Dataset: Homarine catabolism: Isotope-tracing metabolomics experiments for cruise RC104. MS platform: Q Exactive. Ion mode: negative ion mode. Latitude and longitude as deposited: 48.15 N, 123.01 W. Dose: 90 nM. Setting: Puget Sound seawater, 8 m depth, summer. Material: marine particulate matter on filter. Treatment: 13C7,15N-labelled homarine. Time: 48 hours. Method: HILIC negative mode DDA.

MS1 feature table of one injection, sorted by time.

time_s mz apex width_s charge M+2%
99 433.1706 2.1e4 22 - -
99 96.0553 1.9e4 11 - -
99 377.2327 1.7e4 22 - -
99 265.1440 1.5e4 18 - -
99 207.0291 1.4e4 31 - -
99 357.1187 1.2e4 19 - -
100 145.0508 7.7e4 6 - -
100 141.0001 6.9e4 12 - -
100 110.0346 4.2e4 7 - -
100 122.0346 3.9e4 5 - -
100 131.0350 3.3e4 7 - -
100 173.0220 3.1e4 8 - -
100 239.0919 2.2e4 28 - -
100 177.0911 2.0e4 32 - -
100 221.1176 1.7e4 29 - -
100 177.0772 1.6e4 12 - -
100 361.1652 1.4e4 21 - -
100 149.0084 1.4e4 7 - -
101 61.1149 8.6e4 12 - -
101 212.8739 4.6e4 13 - -
101 319.1393 2.8e4 11 - -
101 381.2277 2.3e4 16 - -
101 181.0496 2.3e4 23 - -
101 503.1430 1.8e4 20 - -
101 121.0646 1.6e4 50 - -
101 294.1788 1.4e4 32 - -
101 143.9144 1.4e4 31 - -
101 311.1134 1.3e4 30 - -
103 211.2790 4.7e4 13 - -
103 179.0339 3.8e4 30 - -
103 195.1018 3.0e4 14 - -
103 207.1018 2.0e4 17 - -
103 163.0753 1.9e4 31 - -
103 165.0546 1.6e4 11 - -
103 337.1652 1.4e4 49 - -
104 222.0906 3.8e4 12 1 -
104 277.1441 3.5e4 18 - -
104 233.1176 1.5e4 12 - -
104 213.0220 1.4e4 10 - -
105 277.1552 4.6e4 19 - -
105 223.1333 4.4e4 12 - -
105 321.1702 2.7e4 28 - -
105 153.0215 2.0e4 23 - -
105 95.0488 1.7e4 16 - -
105 375.1655 1.5e4 14 - -
105 253.0713 1.5e4 15 - -
105 148.9514 1.5e4 11 - -
107 61.0166 7.0e4 12 - -
107 147.0835 4.9e4 24 - -
107 159.0063 3.4e4 13 - -
107 245.0661 2.7e4 21 - -
107 179.0703 2.3e4 22 - -
107 329.1244 1.7e4 39 - -
107 253.1440 1.3e4 49 - -
108 197.0810 8.4e4 27 - -
108 393.2276 2.1e4 14 - -
108 281.1753 1.9e4 30 - -
108 170.1176 1.6e4 31 - -
108 159.0836 1.6e4 26 - -
108 211.1334 1.5e4 17 - -
110 145.0507 8.9e4 7 - -
110 105.0444 7.4e4 6 - -
110 65.0132 5.6e4 7 - -
110 136.0504 5.4e4 6 - -
110 131.0350 5.2e4 8 - -
110 279.1597 5.2e4 30 - -
110 148.0504 5.1e4 11 - -
110 150.0661 4.5e4 7 - -
110 130.0398 4.1e4 7 - -
110 95.0237 3.9e4 9 - -
110 159.0664 3.3e4 11 - -
110 241.0711 3.1e4 27 - -
110 225.0760 2.8e4 27 - -
110 146.0711 2.4e4 12 - -
110 95.9154 2.0e4 8 - -
110 250.0361 1.7e4 16 - -
110 113.0595 1.2e4 14 - -
110 299.1859 1.2e4 13 - -
110 133.9434 1.2e4 32 - -
111 225.0067 3.3e4 25 - -
111 267.1234 2.4e4 28 - -
111 363.1808 2.1e4 35 - -
111 327.2173 1.8e4 12 - -
111 215.0670 1.4e4 13 - -
112 61.0363 2.9e4 18 - -
112 156.9954 1.4e4 16 - -
112 212.0267 1.3e4 7 - -
112 347.1343 1.2e4 19 - -
113 325.2015 7.8e4 18 1 -
113 228.0908 3.7e4 14 2 -
113 365.1963 3.4e4 31 1 -
113 145.0858 3.1e4 26 - -
113 159.1016 2.9e4 21 - -
113 153.0909 2.8e4 43 - -
113 137.0595 2.3e4 22 - -
113 127.8960 1.7e4 64 - -
113 314.2083 1.6e4 11 - -
113 199.1331 1.6e4 37 - -
113 99.0438 1.3e4 49 - -
113 201.1488 1.2e4 8 - -
115 323.1859 9.4e4 18 1 -
115 112.9842 5.9e4 24 - -
115 209.1175 3.4e4 18 - -
115 273.0976 3.3e4 19 - -
115 122.0347 3.1e4 18 - -
115 333.1186 2.4e4 12 - -
115 93.0081 2.1e4 20 - -
115 165.0183 1.9e4 51 - -
115 139.0388 1.9e4 33 - -
115 167.0339 1.5e4 12 - -
115 114.9349 1.4e4 31 - -
115 163.1117 1.2e4 30 - -
116 213.1125 1.8e4 19 - -
116 109.0281 1.3e4 49 - -
116 125.0343 1.2e4 7 - -
117 227.0919 7.6e4 20 1 -
117 173.0808 5.0e4 15 - -
117 212.0252 2.0e4 67 - -
117 281.1389 1.7e4 32 - -
117 162.0662 1.5e4 12 - -
117 141.0181 1.5e4 16 - -
119 61.1149 8.7e4 13 - -
119 125.0231 3.1e4 27 - -
119 83.0489 2.9e4 8 - -
119 261.1274 2.8e4 20 - -
119 295.1545 2.3e4 43 - -
119 237.1127 1.8e4 38 - -
119 230.1584 1.7e4 19 - -
119 127.0752 1.3e4 12 - -
120 224.9843 7.3e4 30 - -
120 227.0556 1.8e4 35 - -
120 109.0645 1.4e4 19 - -
120 293.1390 1.3e4 49 - -
122 255.0869 5.1e4 19 - -
122 375.1290 4.6e4 11 - -
122 263.1397 4.3e4 17 - -
122 197.1176 4.1e4 11 - -
122 155.0338 2.6e4 16 - -
122 227.1282 1.4e4 16 - -
123 179.0373 7.6e4 16 - -
123 228.1598 7.0e4 12 - -
123 209.0071 3.9e4 23 - -
123 138.0184 3.7e4 8 - -
123 145.0508 2.7e4 12 - -
123 71.0125 1.8e4 27 - -
123 87.0074 1.5e4 35 - -
123 74.0234 1.4e4 12 - -
123 474.2850 1.3e4 65 - -
124 137.0232 2.8e4 10 - -
124 193.0498 2.5e4 10 - -
124 180.0325 2.5e4 24 - -
124 379.1757 1.9e4 38 - -
124 187.1330 1.7e4 19 - -
126 129.0544 7.6e4 25 - -
126 208.0146 6.8e4 15 - -
126 300.1923 2.5e4 23 - -
126 111.0438 2.3e4 39 - -
126 401.2399 1.9e4 22 - -
126 156.9420 1.7e4 20 - -
126 514.3236 1.6e4 26 - -
126 152.0341 1.2e4 26 - -
127 149.0596 6.2e4 16 - -
127 371.2293 2.0e4 19 - -
127 217.0414 1.6e4 15 - -
128 367.2119 9.5e4 18 1 -
128 301.2015 5.4e4 11 - -
128 61.0173 4.4e4 14 - -
128 305.1237 3.7e4 11 - -
128 193.1072 3.7e4 13 - -
128 215.0917 3.1e4 27 - -
128 126.9037 2.0e4 50 - -
128 163.0389 1.9e4 20 - -
130 141.0002 7.8e4 47 - -
130 164.0342 2.4e4 11 - -
130 213.9630 2.2e4 28 - -
130 212.2381 1.9e4 8 - -
130 153.0181 1.5e4 26 - -
130 61.0036 1.3e4 99 - -
130 189.1122 1.2e4 19 - -
131 299.1858 2.9e4 16 - -
131 360.2387 2.1e4 12 - -
131 185.1173 2.0e4 18 - -
131 117.0907 1.4e4 58 - -
131 169.9277 1.2e4 23 - -
132 61.1149 7.6e4 12 - -
132 373.0803 4.8e4 15 - -
132 107.0489 2.5e4 26 - -
132 105.0543 2.0e4 19 - -
132 123.0802 1.3e4 19 - -
132 180.9570 1.2e4 9 - -
134 215.0551 4.4e4 16 - -
134 138.0184 4.1e4 26 - -
134 195.0656 1.4e4 31 - -
134 170.0811 1.2e4 15 - -
135 169.0859 7.6e4 15 - -
135 167.9306 3.2e4 11 - -
135 144.0443 3.1e4 30 - -
135 247.1117 1.6e4 14 - -
135 134.8934 1.5e4 29 - -
135 169.0132 1.2e4 30 - -
